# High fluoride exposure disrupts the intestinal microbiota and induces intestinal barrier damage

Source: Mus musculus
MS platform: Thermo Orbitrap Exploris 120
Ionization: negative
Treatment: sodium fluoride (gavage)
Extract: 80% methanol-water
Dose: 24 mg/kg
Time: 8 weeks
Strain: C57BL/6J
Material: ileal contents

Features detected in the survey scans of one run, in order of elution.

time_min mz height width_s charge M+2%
4.67 852.5373 1.4e6 2 - -
4.67 468.2598 1.3e6 2 1 -
4.67 202.9284 8.3e5 2 - -
4.67 835.5317 7.1e5 4 - -
4.67 203.6406 5.7e5 1 - -
4.67 90.3931 2.8e6 2 - -
4.67 933.4993 1.1e6 3 - -
4.67 90.8421 1.1e6 1 - -
4.67 113.3220 9.4e5 3 - -
4.67 553.3011 8.9e5 2 - -
4.67 442.3168 6.5e5 3 - -
4.67 146.9216 4.2e5 4 - -
4.68 470.2751 2.2e6 3 - -
4.68 695.8960 9.8e5 3 - -
4.68 545.2784 7.3e5 8 - -
4.68 815.0587 3.1e6 2 - -
4.68 909.0426 2.4e6 3 2 -
4.68 411.2018 1.1e6 3 - -
4.68 496.2964 8.3e5 2 - -
4.68 493.2640 7.6e5 3 - -
4.68 837.5471 5.9e5 2 - -
4.68 129.0190 5.6e5 20 - -
4.69 496.2490 6.7e5 4 - -
4.69 498.2256 2.1e6 2 - -
4.69 90.8422 1.0e6 1 - -
4.69 697.4076 8.1e5 3 - -
4.69 523.2202 8.0e5 2 - -
4.69 934.5042 6.7e5 3 - -
4.69 491.7554 5.3e5 2 - -
4.69 218.8519 4.8e5 2 - -
4.70 939.5832 1.6e6 4 1 -
4.70 207.0506 1.5e6 76 - -
4.70 124.5734 1.3e6 5 - -
4.70 100.7314 9.0e5 3 - -
4.70 497.9961 6.1e5 3 - -
4.70 922.5704 4.9e5 2 - -
4.70 661.3205 4.6e5 3 - -
4.70 502.2900 1.6e6 6 - -
4.70 595.2738 1.5e6 2 - -
4.70 499.3398 1.4e6 4 - -
4.70 607.1283 8.8e5 4 - -
4.70 397.1684 5.6e5 10 - -
4.71 327.2168 3.0e6 3 1 -
4.71 498.2122 1.2e6 4 - -
4.71 948.4794 6.3e5 2 - -
4.71 498.3501 1.7e6 4 - -
4.71 499.2433 1.5e6 5 - -
4.71 492.7628 1.4e6 4 - -
4.71 511.2902 5.6e5 3 - -
4.71 427.1423 4.7e5 1 - -
4.72 619.3041 1.6e6 5 - -
4.72 520.3631 1.1e6 2 - -
4.72 555.2106 6.8e5 3 - -
4.72 503.3004 6.8e5 3 - -
4.72 475.2670 6.2e5 2 - -
4.72 351.2184 5.0e5 4 - -
4.72 88.3840 4.7e5 1 - -
4.72 593.3589 2.3e6 3 1 -
4.72 533.3025 1.4e6 8 - -
4.72 947.4757 1.1e6 3 - -
4.72 752.8684 1.0e6 1 2 -
4.72 423.2733 9.9e5 2 - -
4.72 694.8460 7.6e5 1 2 -
4.72 498.1988 7.0e5 3 - -
4.72 221.0849 6.3e5 4 - -
4.72 913.3874 6.1e5 2 - -
4.72 617.3315 6.0e5 3 - -
4.72 949.4762 5.3e5 3 - -
4.72 639.3727 4.4e5 5 - -
4.73 841.4575 1.2e6 2 1 -
4.73 646.2177 8.7e5 2 - -
4.73 498.5826 7.8e5 3 - -
4.73 534.2980 4.3e5 2 - -
4.73 325.2013 3.9e5 3 - -
4.73 297.6149 2.7e6 11 2 -
4.73 997.5835 2.5e6 3 1 29
4.73 566.2750 1.1e6 4 1 -
4.73 289.6221 8.2e5 3 - -
4.73 481.3157 5.9e5 2 - -
4.73 465.3215 5.2e5 4 - -
4.73 648.2138 4.9e5 1 - -
4.73 498.1853 4.5e5 2 - -
4.73 471.2580 3.9e5 2 - -
4.73 136.8913 2.4e6 12 - -
4.73 135.8945 9.6e5 11 - -
4.73 505.3163 8.9e5 3 - -
4.73 662.2788 4.6e5 5 - -
4.73 607.3459 4.4e5 1 - -
4.73 236.8165 4.1e5 5 - -
4.74 234.8193 1.0e6 2 - -
4.74 207.9937 7.2e5 11 - -
4.74 296.1101 6.7e5 11 - -
4.74 540.3347 6.4e5 7 - -
4.74 287.2223 6.2e5 3 - -
4.74 153.8684 6.0e5 4 - -
4.74 132.8999 4.9e5 5 - -
4.74 155.8653 3.9e5 3 - -
4.74 499.2525 9.1e5 3 - -
4.74 476.2460 8.6e5 7 - -
4.74 305.6257 7.8e5 8 - -
4.74 633.3618 7.4e5 3 1 -
4.74 316.6319 7.1e5 8 - -
4.74 498.7433 5.8e5 4 - -
4.74 629.3326 4.9e5 2 - -
4.74 926.5421 4.6e5 2 - -
4.74 494.2566 4.5e5 4 - -
4.74 478.2933 4.4e5 5 - -
4.74 137.8916 3.9e5 11 - -
4.75 702.8872 2.8e6 2 2 -
4.75 491.7550 1.8e6 3 2 -
4.75 553.1934 1.2e6 3 1 -
4.75 933.4685 8.7e5 3 - -
4.75 694.8903 7.7e5 2 2 -
4.75 468.2597 7.3e5 3 - -
4.75 847.5114 5.8e5 2 - -
4.75 833.5171 5.5e5 3 - -
4.75 508.2596 5.4e5 3 - -
4.75 902.5432 5.0e5 2 - -
4.75 434.2900 4.9e5 2 - -
4.75 452.2310 4.8e5 2 - -
4.75 594.2404 2.6e6 12 1 -
4.75 197.8075 2.4e6 5 - -
4.75 543.2990 1.6e6 3 - -
4.75 605.1142 1.3e6 3 1 -
4.75 90.1714 1.3e6 2 - -
4.75 279.7664 8.8e5 4 - -
4.75 277.7696 8.0e5 5 - -
4.75 90.2829 6.6e5 2 - -
4.75 112.8183 5.0e5 1 - -
4.75 913.4592 4.5e5 1 - -
4.75 365.2091 4.4e5 3 - -
4.75 534.3063 4.3e5 2 - -
4.76 719.5088 2.8e6 2 1 -
4.76 217.8534 1.8e6 4 - -
4.76 349.2140 1.5e6 3 1 -
4.76 498.2253 1.3e6 4 - -
4.76 473.2514 1.1e6 3 1 -
4.76 543.2623 1.1e6 7 - -
4.76 513.2694 4.7e5 5 - -
4.76 849.5227 4.6e5 2 - -
4.76 394.1681 4.1e5 4 - -
4.76 378.2361 4.0e5 5 - -
4.76 627.3523 3.4e6 2 1 22
4.76 413.1624 1.7e6 2 1 -
4.76 214.8588 7.3e5 10 - -
4.76 637.3936 6.1e5 3 - -
4.76 578.2458 5.9e5 10 - -
4.76 376.2329 5.6e5 3 - -
4.76 260.1082 3.9e5 4 - -
4.77 595.2749 1.8e6 3 1 -
4.77 287.6110 9.1e5 11 - -
4.77 316.7783 8.1e5 9 - -
4.77 653.3889 5.3e5 10 1 -
4.77 393.2635 4.9e5 2 - -
4.77 544.3025 4.9e5 4 - -
4.77 555.1896 3.9e5 3 - -
4.77 391.1784 2.9e6 15 - -
4.77 413.1807 1.4e6 3 1 -
4.77 377.1992 4.5e5 8 - -
4.78 525.2161 1.5e6 7 - -
4.78 869.5757 1.3e6 2 1 -
4.78 377.2323 1.3e6 6 - -
4.78 439.2689 7.8e5 3 1 -
4.78 486.3427 4.6e5 2 - -
4.78 563.2302 1.3e6 3 1 -
4.78 871.5868 1.1e6 3 - -
4.78 492.2269 5.6e5 4 - -
4.78 199.9963 5.4e5 11 - -
4.79 476.3008 2.1e6 2 1 -
4.79 372.1842 1.1e6 7 1 -
4.79 960.6200 1.0e6 2 1 -
4.79 392.1819 6.9e5 13 - -
4.79 498.3502 4.9e5 2 - -
4.79 745.2521 4.5e5 3 - -
4.79 927.6354 4.1e5 1 1 -
4.79 620.2862 1.2e6 2 1 -
4.79 286.6033 6.9e5 4 2 -
4.79 294.6008 4.3e5 7 - -
4.80 654.2729 3.5e6 2 1 12
4.80 459.2740 1.1e6 2 1 -
4.80 574.2946 8.8e5 2 2 -
4.80 962.6342 7.5e5 2 1 -
4.80 590.3233 7.2e5 2 - -
4.80 317.6398 5.8e5 7 - -
4.80 192.9284 5.8e5 10 - -
4.80 131.0347 4.0e5 6 - -
4.80 633.3273 1.1e6 3 1 -
4.80 975.4705 9.6e5 3 1 51
4.80 289.6162 6.4e5 7 2 -
4.80 433.2594 4.6e5 2 - -
4.80 939.4938 3.2e6 3 1 23
4.80 766.8666 8.0e5 3 2 -
4.80 413.2176 5.6e5 3 1 -
4.80 345.1912 4.1e5 3 - -
4.81 525.2511 1.1e6 5 1 -
4.81 498.2496 6.7e5 3 - -
4.81 558.3346 5.1e5 7 - -
4.81 449.2900 4.3e5 3 - -
4.81 495.3324 4.0e5 5 1 -
4.82 305.1240 2.6e6 11 - -
4.82 295.6085 2.2e6 11 - -
4.82 487.3058 2.0e6 2 1 -
4.82 243.1595 1.5e6 2 1 -
4.82 285.2066 6.7e5 3 - -
4.82 634.3649 5.8e5 3 - -
4.82 926.6337 5.5e5 2 - -
4.82 556.7958 4.6e5 1 - -
4.82 289.1204 2.8e6 11 - -
4.82 618.2726 2.7e6 3 1 -
4.82 924.6194 4.8e5 2 1 -
4.83 512.3049 4.1e5 5 1 -
4.83 515.3029 2.3e6 3 1 -
4.83 478.2622 1.9e6 5 - -
4.83 655.4036 6.9e5 3 1 -
4.84 555.3188 1.4e6 11 - -
4.84 659.3422 1.1e6 3 1 -
4.84 501.3210 2.7e6 3 1 -
4.84 538.3192 1.2e6 4 1 -
4.84 193.0865 8.8e5 2 - -
4.84 482.7230 5.0e5 2 2 -
4.85 783.5763 2.6e6 2 1 14
4.85 799.5700 2.3e6 2 1 -
4.85 391.2841 2.3e6 2 1 -
4.85 731.2726 1.4e6 3 1 27
4.85 493.2631 1.1e6 3 1 26
4.85 434.2023 1.1e6 2 1 -
4.85 743.4208 7.7e5 2 1 -
4.85 484.7646 7.7e5 1 2 -
4.85 449.2538 7.3e5 3 1 -
4.85 924.5455 7.1e5 2 1 -
4.85 944.6245 6.7e5 2 1 -
4.85 70.1503 5.4e5 2 - -
4.85 469.1376 4.7e5 2 - -
4.85 652.2569 3.5e6 2 1 12
4.85 763.4980 1.2e6 2 1 -
4.85 407.1835 1.2e6 2 1 -
4.85 607.3472 9.9e5 3 1 -
4.85 780.4979 6.9e5 2 - -
4.85 479.2652 5.3e5 5 - -
4.85 360.2744 5.1e5 1 - -
4.85 573.2863 5.1e5 2 2 -
4.85 489.1420 4.9e5 2 - -
4.85 617.3314 4.7e5 3 1 -
4.85 801.4277 4.7e5 2 1 -
4.85 376.2958 4.2e5 3 - -
4.85 825.5164 4.1e5 9 - -
4.86 588.3084 6.6e5 2 1 32
4.86 221.0849 4.3e5 4 - -
4.86 539.2150 4.0e5 2 - -
4.86 593.3684 1.4e6 2 1 23
4.86 491.2094 6.9e5 3 - -
4.87 311.2221 8.9e5 5 1 -
4.87 128.0099 7.6e5 11 - -
4.87 800.5124 7.5e5 11 1 -
4.87 237.1126 7.1e5 5 - -
4.87 255.1597 6.6e5 2 - -
4.87 513.2895 4.1e5 10 - -
4.87 797.5558 3.4e6 3 1 -
4.87 777.4776 2.5e6 2 1 -
4.87 506.3475 1.8e6 2 1 13
4.87 958.6034 1.6e6 1 1 -
4.87 904.5591 1.0e6 2 1 -
4.87 309.2063 8.0e5 2 - -
4.87 343.2481 7.0e5 2 - -
4.87 637.3572 5.3e5 2 - -
4.87 302.5980 4.2e5 10 - -
4.87 353.2324 4.0e5 2 - -
4.88 499.7518 3.3e6 2 2 -
4.88 468.2592 2.9e6 2 1 -
4.88 195.8105 2.0e6 4 - -
4.88 473.2511 1.4e6 1 - -
4.88 847.5116 1.2e6 1 1 -
4.88 199.8046 1.2e6 5 - -
4.88 553.1941 1.2e6 1 - -
4.88 491.7544 1.0e6 2 - -
4.88 605.1139 9.3e5 1 1 -
4.88 521.2050 8.5e5 2 1 -
4.88 423.2740 7.6e5 2 - -
4.88 702.8869 7.3e5 1 2 -
4.88 535.2541 7.1e5 3 - -
4.88 824.5119 5.5e5 11 - -
4.88 534.2849 5.3e5 4 - -
4.88 90.1714 5.0e5 1 - -
4.88 478.3380 4.4e5 1 - -
4.88 695.8960 4.2e5 2 - -
4.88 90.3951 6.4e5 1 - -
4.88 871.5773 5.8e5 2 - -
4.88 661.3553 4.7e5 4 1 -
4.88 200.8584 4.7e5 11 - -
4.88 835.5307 4.6e5 1 - -
4.88 535.2890 4.0e5 2 - -
4.88 315.2533 3.0e6 2 - -
4.88 849.5243 1.6e6 1 - -
4.88 311.1856 1.4e6 1 - -
4.88 960.6173 1.4e6 1 1 -
4.88 703.8933 1.2e6 2 2 -
4.88 475.2666 1.0e6 2 - -
4.88 635.3426 8.6e5 2 - -
4.88 621.3627 5.9e5 2 - -
4.88 447.2592 4.0e5 3 - -
4.89 906.5733 3.1e6 4 1 -
4.89 501.7620 2.0e6 4 - -
4.89 779.4908 1.4e6 2 - -
4.89 939.5852 7.1e5 4 - -
4.89 568.3308 8.4e5 5 1 -
4.89 510.2099 6.4e5 3 - -
4.89 460.3050 6.0e5 2 - -
4.90 446.2558 2.1e6 5 - -
4.90 115.9204 2.0e6 5 - -
4.90 909.0442 1.8e6 3 - -
4.90 410.2878 1.5e6 3 - -
4.90 90.9532 1.2e6 1 - -
4.90 454.2464 1.1e6 4 - -
4.90 869.5755 1.1e6 3 - -
4.90 102.9317 1.0e6 4 - -
4.90 934.5030 9.9e5 4 - -
4.90 519.2592 7.9e5 2 - -
4.90 818.6261 6.8e5 3 - -
4.90 101.8205 4.7e5 2 - -
4.90 132.9232 1.7e6 3 - -
4.90 505.2098 1.5e6 4 - -
4.90 113.3221 1.1e6 2 - -
4.90 204.1449 9.7e5 3 - -
4.90 839.5570 7.7e5 4 - -
4.90 471.2587 5.9e5 2 - -
4.90 509.7681 5.8e5 4 - -
4.90 498.3132 4.9e5 3 - -
4.90 181.0714 4.6e5 72 - -
4.90 94.6166 3.9e5 3 - -
4.91 203.8941 1.9e6 3 - -
4.91 816.6983 1.5e6 2 - -
4.91 908.5780 8.5e5 3 - -
4.91 203.8876 7.1e5 3 - -
4.91 146.9215 6.4e5 5 - -
4.91 118.9325 4.0e5 6 - -
4.91 98.9389 1.6e6 5 - -
4.91 922.5703 8.8e5 4 1 -
4.91 399.1834 6.7e5 4 - -
4.91 239.0592 6.7e5 3 - -
4.92 909.5492 1.9e6 3 2 -
4.92 933.4995 1.5e6 4 - -
4.92 500.2940 1.3e6 2 - -
4.92 502.2622 7.9e5 4 - -
4.92 453.5385 6.8e5 2 - -
4.92 837.5488 3.2e6 4 - -
4.92 696.9058 2.0e6 4 2 -
4.92 873.5915 1.6e6 4 1 -
4.92 113.3224 1.1e6 2 - -
4.92 878.5644 6.3e5 3 - -
4.92 528.2222 5.5e5 4 - -
4.93 915.4880 1.6e6 4 1 56
4.93 523.2205 1.3e6 4 - -
4.93 454.3295 1.1e6 2 - -
4.93 483.2953 9.2e5 3 - -
4.93 509.2671 8.2e5 4 - -
4.93 895.5916 7.7e5 1 - -
4.93 448.3065 5.4e5 2 - -
4.93 932.5862 5.0e5 2 - -
4.93 955.4863 6.8e5 2 - -
4.94 838.5497 1.8e6 4 - -
4.94 225.0611 8.8e5 80 - -
4.94 891.5577 4.9e5 4 - -
4.94 594.3058 5.6e5 2 - -
4.94 132.8676 5.5e5 4 - -
4.94 755.4951 4.9e5 1 - -
4.94 499.7513 4.1e5 2 - -
4.95 607.1297 1.9e6 2 1 -
4.95 555.2106 1.8e6 2 - -
4.95 475.2666 1.5e6 3 1 -
4.95 536.3010 1.0e6 7 - -
4.95 433.3172 6.9e5 3 - -
4.95 557.2052 5.3e5 2 - -
4.95 724.5455 4.1e5 1 - -
4.95 745.2525 1.3e6 3 1 -
4.95 693.2838 1.0e6 2 1 -
4.95 88.8421 7.0e5 1 - -
4.95 538.3515 5.5e5 3 - -
4.95 723.5395 5.4e5 1 - -
4.95 643.3111 4.5e5 2 - -
4.95 794.4403 3.9e5 1 - -
4.96 347.2069 1.2e6 3 - -
4.96 797.5567 8.3e5 2 1 -
4.96 207.9938 6.5e5 12 - -
4.96 621.3624 6.5e5 3 - -
4.96 117.9284 3.1e6 20 - -
4.96 492.7624 2.9e6 4 2 -
4.96 491.2096 1.9e6 2 1 -
4.96 423.1838 8.7e5 9 1 -
4.96 487.3055 5.1e5 3 - -
4.96 277.7696 4.8e5 4 - -
4.96 116.9315 4.7e5 3 - -
4.96 199.9963 4.7e5 8 - -
4.96 603.3163 4.5e5 3 1 -
4.96 479.2648 4.4e5 5 - -
4.96 985.6514 4.3e5 1 1 -
4.96 821.5523 4.1e5 1 - -
4.96 311.2221 2.4e6 3 1 -
4.96 295.6085 1.6e6 16 2 -
4.96 594.2403 1.5e6 21 - -
4.96 525.2697 1.1e6 2 1 -
